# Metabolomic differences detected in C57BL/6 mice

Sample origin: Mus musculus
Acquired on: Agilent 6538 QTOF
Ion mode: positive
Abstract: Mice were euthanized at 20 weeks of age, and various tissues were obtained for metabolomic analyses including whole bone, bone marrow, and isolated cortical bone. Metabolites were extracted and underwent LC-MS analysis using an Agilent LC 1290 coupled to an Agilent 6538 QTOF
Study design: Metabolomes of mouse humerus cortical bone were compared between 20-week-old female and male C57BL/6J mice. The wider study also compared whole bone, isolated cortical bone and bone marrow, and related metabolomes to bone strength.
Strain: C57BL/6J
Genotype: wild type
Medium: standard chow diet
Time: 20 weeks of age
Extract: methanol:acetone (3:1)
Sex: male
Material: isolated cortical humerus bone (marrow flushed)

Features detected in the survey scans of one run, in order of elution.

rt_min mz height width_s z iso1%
3.14 496.091 2.3e3 14 - -
3.14 643.103 2.1e3 15 - -
3.14 578.089 2.1e3 20 - -
3.14 163.125 2.0e3 57 - -
3.14 594.068 1.9e3 5 - -
3.14 294.221 1.9e3 7 - -
3.14 761.042 1.6e3 23 - -
3.16 425.131 8.0e3 19 - -
3.16 106.108 4.1e3 15 - -
3.16 509.088 2.9e3 26 - -
3.16 427.083 2.8e3 18 - -
3.16 580.348 2.2e3 11 - -
3.16 479.097 2.2e3 20 - -
3.16 561.099 1.9e3 16 - -
3.18 598.391 6.1e3 12 2 63
3.18 329.112 5.2e3 12 - -
3.18 109.081 3.6e3 93 - -
3.18 744.051 2.4e3 15 - -
3.18 426.128 2.2e3 15 - -
3.18 495.069 1.9e3 8 - -
3.18 212.992 1.7e3 11 - -
3.18 672.338 1.6e3 10 - -
3.18 564.076 1.3e3 8 - -
3.18 337.960 1.3e3 7 - -
3.20 606.380 8.0e3 11 1 43
3.20 217.097 6.0e3 42 - -
3.20 570.862 5.4e3 12 - -
3.20 571.352 4.8e3 23 - -
3.20 268.958 4.2e3 12 - -
3.20 379.127 3.9e3 20 - -
3.20 301.079 3.0e3 15 - -
3.20 571.843 2.9e3 19 2 77
3.20 175.952 2.2e3 37 - -
3.20 728.077 1.9e3 14 - -
3.20 580.843 1.5e3 7 - -
3.20 1123.682 1.4e3 20 - -
3.23 538.277 7.5e3 5 2 51
3.23 578.841 5.4e3 20 2 62
3.23 198.125 4.3e3 60 - -
3.23 647.343 3.4e3 15 2 64
3.23 409.185 2.9e3 12 - -
3.23 1139.654 2.4e3 12 - -
3.23 659.076 2.2e3 18 - -
3.23 218.962 1.7e3 16 - -
3.23 282.277 1.5e3 15 - -
3.25 412.872 2.1e3 19 - -
3.25 282.271 1.9e3 15 - -
3.25 165.135 1.7e3 18 - -
3.25 618.836 1.7e3 7 - -
3.25 769.798 1.6e3 12 - -
3.25 655.331 1.6e3 15 - -
3.27 592.865 6.6e3 15 1 37
3.27 567.327 6.1e3 37 - -
3.27 600.860 5.5e3 25 - -
3.27 205.063 5.2e3 25 - -
3.27 687.309 5.1e3 16 - -
3.27 606.885 4.1e3 5 2 85
3.27 575.816 3.7e3 15 - -
3.27 329.018 3.6e3 8 - -
3.27 600.349 3.5e3 10 - -
3.27 636.374 2.6e3 10 - -
3.27 1125.644 1.8e3 15 - -
3.27 193.159 1.5e3 26 - -
3.27 649.797 1.3e3 12 - -
3.27 449.021 1.3e3 8 - -
3.30 576.827 5.1e3 16 2 38
3.30 549.828 2.5e3 7 - -
3.30 464.885 2.2e3 30 - -
3.30 179.965 2.2e3 5 - -
3.30 526.074 1.8e3 11 - -
3.30 577.863 1.8e3 15 - -
3.30 144.079 1.6e3 14 - -
3.30 1080.648 1.6e3 16 - -
3.30 389.243 1.6e3 30 - -
3.30 701.808 1.5e3 12 - -
3.30 711.089 1.4e3 12 - -
3.30 331.204 1.0e3 14 - -
3.32 671.337 4.1e3 23 - -
3.32 684.822 2.3e3 30 - -
3.32 700.795 1.9e3 29 - -
3.32 369.887 1.8e3 23 - -
3.32 853.759 1.7e3 18 - -
3.32 641.358 1.6e3 10 - -
3.34 584.310 8.1e3 14 2 83
3.34 1061.666 6.0e3 19 1 64
3.34 463.873 4.7e3 18 - -
3.34 585.866 3.1e3 15 - -
3.34 612.820 2.6e3 10 - -
3.34 636.883 2.5e3 11 - -
3.34 768.785 2.1e3 7 - -
3.34 379.907 2.1e3 34 - -
3.34 1056.710 2.0e3 22 1 82
3.36 503.297 2.4e3 8 - -
3.36 833.404 1.6e3 8 - -
3.36 428.846 1.5e3 16 - -
3.36 1073.694 1.2e3 11 - -
3.39 620.402 4.8e3 19 2 71
3.39 395.886 3.5e3 33 - -
3.39 505.860 3.0e3 25 - -
3.39 294.932 2.3e3 29 - -
3.39 411.855 2.3e3 27 - -
3.39 888.779 2.2e3 23 - -
3.39 547.263 2.0e3 5 - -
3.39 557.874 2.0e3 25 - -
3.39 726.811 1.6e3 12 - -
3.39 666.813 1.4e3 10 - -
3.41 628.389 7.5e3 18 2 77
3.41 106.062 4.2e3 29 - -
3.41 362.924 3.7e3 33 - -
3.41 104.958 3.5e3 12 - -
3.41 610.343 2.9e3 10 - -
3.41 601.355 2.7e3 18 2 59
3.41 480.857 2.6e3 33 - -
3.41 306.072 2.3e3 10 - -
3.41 437.874 2.1e3 10 - -
3.41 752.814 2.0e3 12 - -
3.41 1065.641 1.7e3 14 - -
3.41 784.749 1.4e3 12 - -
3.41 202.175 1.4e3 15 - -
3.43 598.331 8.6e3 5 1 41
3.43 561.288 5.7e3 16 - -
3.43 104.954 3.7e3 30 - -
3.43 447.894 3.5e3 27 - -
3.43 735.821 3.0e3 19 - -
3.43 327.896 2.4e3 29 - -
3.43 1082.618 2.4e3 10 - -
3.43 904.752 2.3e3 30 - -
3.43 752.804 2.3e3 20 - -
3.43 545.815 2.3e3 16 - -
3.43 820.792 2.1e3 27 - -
3.43 489.882 1.8e3 27 - -
3.43 1006.740 1.5e3 14 - -
3.43 939.777 1.3e3 10 - -
3.43 716.767 1.1e3 10 - -
3.45 636.382 4.5e3 14 - -
3.45 657.800 3.6e3 22 - -
3.45 275.886 3.5e3 30 - -
3.45 404.905 2.7e3 14 - -
3.45 673.782 2.3e3 19 - -
3.45 1183.675 1.8e3 16 1 81
3.45 905.769 1.7e3 22 - -
3.45 837.777 1.6e3 12 - -
3.45 637.831 1.6e3 14 - -
3.45 693.843 1.6e3 27 - -
3.45 851.742 1.5e3 10 - -
3.45 744.839 1.3e3 10 - -
3.48 614.371 5.0e3 20 - -
3.48 622.362 3.6e3 18 2 122
3.48 658.888 3.5e3 8 - -
3.48 469.184 2.6e3 16 - -
3.48 472.898 2.4e3 23 - -
3.48 605.815 2.3e3 19 - -
3.48 608.309 2.2e3 11 - -
3.48 515.882 2.1e3 33 - -
3.48 674.793 1.9e3 19 - -
3.48 920.733 1.9e3 30 1 80
3.48 988.724 1.8e3 22 1 99
3.48 1023.741 1.8e3 22 - -
3.48 980.748 1.6e3 18 - -
3.48 787.831 1.5e3 11 - -
3.48 1004.695 1.5e3 20 - -
3.48 913.782 1.5e3 12 - -
3.48 962.710 1.4e3 25 - -
3.48 191.923 1.3e3 23 - -
3.48 1031.720 1.3e3 7 - -
3.48 1149.689 1.3e3 11 - -
3.48 783.746 1.3e3 18 - -
3.50 598.833 7.7e3 19 - -
3.50 641.833 4.0e3 25 - -
3.50 556.856 3.8e3 25 - -
3.50 608.866 3.2e3 26 - -
3.50 1106.692 2.7e3 18 1 81
3.50 175.118 2.6e3 27 - -
3.50 131.161 2.5e3 26 - -
3.50 929.754 2.4e3 23 1 64
3.50 498.891 2.2e3 26 - -
3.50 677.343 2.2e3 25 - -
3.50 938.755 2.1e3 14 - -
3.50 146.115 1.9e3 10 - -
3.50 240.230 1.8e3 15 - -
3.50 987.707 1.8e3 25 - -
3.50 1159.700 1.6e3 12 - -
3.50 1192.680 1.6e3 18 - -
3.50 1005.704 1.6e3 7 - -
3.50 702.850 1.6e3 5 - -
3.50 1091.726 1.6e3 15 - -
3.50 937.723 1.5e3 11 - -
3.50 1142.708 1.2e3 10 - -
3.52 640.812 3.9e3 25 - -
3.52 479.843 3.5e3 25 - -
3.52 709.819 3.1e3 25 - -
3.52 336.918 3.0e3 31 - -
3.52 887.771 2.9e3 23 - -
3.52 835.756 2.8e3 23 - -
3.52 669.357 2.5e3 14 2 68
3.52 616.830 2.4e3 14 - -
3.52 651.855 2.2e3 27 - -
3.52 861.769 2.0e3 25 1 73
3.52 972.741 2.0e3 25 1 63
3.52 852.746 2.0e3 26 - -
3.52 854.806 2.0e3 19 - -
3.52 792.768 1.8e3 14 - -
3.52 676.854 1.8e3 12 - -
3.52 1039.718 1.8e3 20 1 103
3.52 997.740 1.8e3 23 - -
3.52 719.843 1.8e3 23 - -
3.52 945.727 1.6e3 18 - -
3.52 311.923 1.4e3 14 - -
3.52 869.738 1.4e3 19 - -
3.52 1090.717 1.2e3 11 - -
3.54 352.897 3.8e3 29 - -
3.54 819.786 3.3e3 23 - -
3.54 667.828 3.0e3 22 - -
3.54 725.789 2.9e3 26 - -
3.54 870.778 2.7e3 20 - -
3.54 453.846 2.5e3 22 - -
3.54 495.820 2.5e3 10 - -
3.54 715.361 2.5e3 26 - -
3.54 836.771 2.3e3 23 - -
3.54 955.755 2.2e3 26 1 80
3.54 971.728 2.0e3 25 - -
3.54 877.738 2.0e3 19 1 88
3.54 401.148 1.9e3 8 - -
3.54 834.750 1.8e3 8 - -
3.54 845.791 1.8e3 25 - -
3.54 1082.714 1.8e3 12 - -
3.54 919.716 1.8e3 16 - -
3.54 938.771 1.8e3 22 - -
3.54 421.896 1.6e3 14 - -
3.54 1007.764 1.6e3 18 - -
3.54 1140.665 1.5e3 34 - -
3.54 537.801 1.5e3 15 - -
3.54 282.271 1.5e3 7 - -
3.54 1175.688 1.5e3 16 - -
3.54 469.817 1.4e3 14 - -
3.54 742.781 1.2e3 23 - -
3.57 575.875 8.5e3 19 2 59
3.57 565.845 8.2e3 16 - -
3.57 584.369 6.2e3 12 2 57
3.57 200.950 5.1e3 23 - -
3.57 112.891 5.1e3 18 - -
3.57 614.810 5.0e3 12 - -
3.57 430.908 4.2e3 26 - -
3.57 614.310 3.9e3 5 - -
3.57 1105.691 3.5e3 15 - -
3.57 615.820 3.3e3 30 - -
3.57 514.872 3.0e3 26 - -
3.57 871.791 2.8e3 25 - -
3.57 803.803 2.6e3 22 - -
3.57 793.777 2.5e3 29 - -
3.57 450.208 2.3e3 10 - -
3.57 699.783 2.0e3 23 - -
3.57 786.816 1.9e3 20 - -
3.57 996.724 1.9e3 11 - -
3.57 546.815 1.6e3 15 - -
3.57 1030.710 1.3e3 12 - -
3.57 759.384 1.2e3 11 - -
3.59 378.897 6.3e3 22 - -
3.59 599.846 4.0e3 30 - -
3.59 731.337 3.8e3 18 1 39
3.59 531.857 3.1e3 25 - -
3.59 751.793 2.9e3 15 - -
3.59 802.797 2.5e3 20 - -
3.59 683.803 2.5e3 25 - -
3.59 1125.642 2.4e3 14 1 72
3.59 520.815 2.2e3 15 - -
3.59 369.178 1.9e3 8 - -
3.59 777.799 1.9e3 11 - -
3.59 741.767 1.9e3 19 - -
3.59 326.883 1.9e3 19 - -
3.59 954.738 1.8e3 22 - -
3.59 946.740 1.7e3 20 - -
3.59 1022.723 1.6e3 19 - -
3.59 1098.689 1.5e3 16 - -
3.59 828.802 1.5e3 11 - -
3.59 227.950 1.4e3 22 - -
3.59 1064.712 1.1e3 12 - -
3.61 585.858 4.2e3 19 - -
3.61 636.891 3.6e3 7 - -
3.61 571.834 3.4e3 15 - -
3.61 718.826 2.8e3 26 - -
3.61 149.110 2.8e3 38 - -
3.61 750.783 2.6e3 18 - -
3.61 903.743 2.2e3 25 - -
3.61 600.323 2.1e3 15 - -
3.61 296.145 1.6e3 8 - -
3.61 251.198 1.4e3 7 - -
3.61 893.717 1.3e3 16 - -
3.64 634.331 7.7e3 18 2 42
3.64 650.399 6.0e3 19 2 96
3.64 653.267 5.7e3 11 1 39
3.64 658.389 5.3e3 18 2 79
3.64 642.415 4.3e3 16 - -
3.64 394.869 4.1e3 18 - -
3.64 734.802 3.3e3 22 - -
3.64 521.831 3.0e3 27 - -
3.64 659.388 2.7e3 14 - -
3.64 593.856 2.3e3 15 - -
3.64 802.788 2.1e3 12 - -
3.64 433.084 2.1e3 7 - -
3.64 939.784 1.9e3 11 - -
3.64 1055.690 1.7e3 16 - -
3.64 631.793 1.7e3 12 - -
3.64 675.001 1.6e3 5 - -
3.64 1006.752 1.2e3 10 - -
3.66 174.934 6.9e3 26 - -
3.66 176.141 5.4e3 113 - -
3.66 589.339 4.6e3 14 - -
3.66 462.855 4.1e3 23 - -
3.66 203.046 3.0e3 11 - -
3.66 692.827 2.9e3 23 - -
3.66 656.792 2.5e3 22 - -
3.66 404.912 2.3e3 10 - -
3.66 760.812 2.0e3 10 - -
3.66 902.732 1.8e3 18 - -
3.66 860.749 1.5e3 20 - -
3.66 1227.702 1.5e3 14 - -
3.68 620.350 7.1e3 14 1 35
3.68 446.879 6.3e3 23 - -
3.68 606.380 5.4e3 11 - -
3.68 620.844 5.3e3 12 2 48
3.68 274.870 3.6e3 20 - -
3.68 488.867 3.5e3 26 - -
3.68 644.373 3.5e3 12 2 91
3.68 504.843 2.8e3 22 - -
3.68 188.031 2.8e3 11 - -
3.68 244.921 2.6e3 26 - -
3.68 178.154 2.5e3 26 - -
3.68 724.778 2.4e3 23 - -
3.68 844.775 2.2e3 22 - -
3.68 260.892 2.2e3 14 - -
3.68 284.027 2.1e3 10 - -
3.68 886.755 2.0e3 25 - -
3.68 1013.719 1.8e3 15 - -
3.68 928.739 1.6e3 10 - -
3.70 420.882 3.8e3 23 - -
3.70 708.800 3.4e3 25 - -
3.70 368.864 3.3e3 33 - -
3.70 305.154 3.2e3 19 - -
3.70 792.758 2.9e3 18 - -
3.70 682.794 2.3e3 19 - -
3.70 809.750 2.2e3 20 - -
3.70 664.928 2.1e3 11 - -
3.70 282.277 2.0e3 20 - -
3.70 168.151 1.7e3 10 - -
3.70 619.848 1.7e3 8 - -
3.70 961.700 1.7e3 8 - -
3.70 210.013 1.4e3 5 - -
3.73 609.304 4.4e3 11 - -
3.73 436.856 4.3e3 10 - -
3.73 607.871 2.4e3 8 - -
3.73 546.823 1.9e3 26 - -
3.73 766.752 1.9e3 12 - -
3.75 597.889 6.2e3 15 2 72
3.75 218.915 5.2e3 11 - -
3.75 169.163 2.3e3 7 - -
3.75 984.613 2.0e3 18 - -
3.75 622.752 2.0e3 18 - -
3.75 704.714 1.9e3 16 - -
3.75 552.768 1.9e3 10 - -
3.75 842.688 1.7e3 20 - -
3.75 874.637 1.6e3 18 - -
3.77 623.316 4.2e3 8 2 76
3.77 222.864 3.5e3 16 - -
3.77 206.890 2.9e3 18 - -
3.77 418.794 2.6e3 11 - -
3.77 1149.715 2.4e3 15 1 72
3.77 296.289 2.1e3 57 - -
3.77 848.636 2.1e3 11 - -
3.77 622.336 1.8e3 11 - -
3.77 650.408 1.8e3 5 - -
3.77 680.705 1.6e3 15 - -
3.77 926.645 1.4e3 5 - -
3.79 1165.692 7.3e3 14 1 59
3.79 254.244 2.8e3 29 - -
3.79 240.834 2.6e3 14 - -
3.79 224.862 2.0e3 16 - -
3.79 391.188 2.0e3 18 - -
3.79 570.737 1.8e3 12 - -
3.79 408.763 1.8e3 8 - -
3.79 544.735 1.5e3 7 - -
3.79 554.765 1.5e3 14 - -
3.79 696.686 1.4e3 15 - -
3.79 360.833 1.4e3 8 - -
3.79 669.357 1.4e3 7 - -
3.79 888.615 1.2e3 7 - -
3.79 964.551 1.0e3 7 - -
3.82 592.366 6.0e3 10 - -
3.82 116.887 4.4e3 18 - -
3.82 238.836 3.2e3 12 - -
3.82 254.810 2.7e3 18 - -
3.82 403.101 2.0e3 40 - -
3.82 775.366 2.0e3 19 - -
3.82 450.739 1.8e3 11 - -
3.82 1169.662 1.6e3 12 1 95
3.82 896.562 1.6e3 5 - -
3.82 287.136 1.4e3 11 - -
3.82 1168.504 1.4e3 7 - -
3.84 672.419 5.8e3 15 2 81
3.84 680.905 4.1e3 8 - -
